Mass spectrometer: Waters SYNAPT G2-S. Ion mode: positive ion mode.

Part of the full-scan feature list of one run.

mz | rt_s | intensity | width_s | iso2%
921.676 | 741 | 2.5e2 | 13 | -
179.128 | 741 | 2.5e2 | 16 | -
684.204 | 741 | 2.2e2 | 12 | -
385.344 | 741 | 2.1e2 | 21 | -
799.595 | 741 | 2.0e2 | 8 | -
678.471 | 743 | 4.4e2 | 28 | -
792.631 | 743 | 2.9e2 | 29 | -
732.533 | 743 | 2.5e2 | 13 | -
940.671 | 744 | 4.2e2 | 13 | -
884.662 | 744 | 4.0e2 | 31 | -
209.189 | 744 | 3.7e2 | 46 | -
703.547 | 744 | 2.8e2 | 12 | -
951.720 | 744 | 2.5e2 | 10 | -
90.508 | 744 | 2.2e2 | 8 | -
967.681 | 744 | 2.0e2 | 14 | -
591.347 | 746 | 4.1e2 | 15 | -
719.507 | 746 | 3.3e2 | 12 | -
867.596 | 746 | 3.0e2 | 11 | -
899.640 | 746 | 2.5e2 | 16 | -
547.319 | 747 | 4.3e2 | 14 | -
427.277 | 747 | 4.2e2 | 39 | -
704.561 | 747 | 3.5e2 | 22 | -
402.355 | 747 | 3.1e2 | 20 | -
225.112 | 747 | 2.9e2 | 8 | -
237.184 | 747 | 2.8e2 | 19 | -
829.597 | 748 | 3.7e2 | 11 | -
801.556 | 748 | 3.3e2 | 18 | -
531.402 | 748 | 3.2e2 | 10 | -
968.716 | 748 | 3.1e2 | 18 | -
509.365 | 748 | 3.0e2 | 9 | -
135.116 | 748 | 3.0e2 | 17 | -
855.588 | 748 | 2.6e2 | 8 | -
643.548 | 749 | 4.6e2 | 61 | -
811.587 | 749 | 3.1e2 | 13 | -
790.562 | 749 | 2.8e2 | 10 | -
685.208 | 751 | 2.2e2 | 19 | -
537.483 | 751 | 2.0e2 | 15 | -
140.994 | 754 | 3.3e2 | 18 | -
245.225 | 754 | 3.3e2 | 16 | -
943.676 | 755 | 4.6e2 | 23 | -
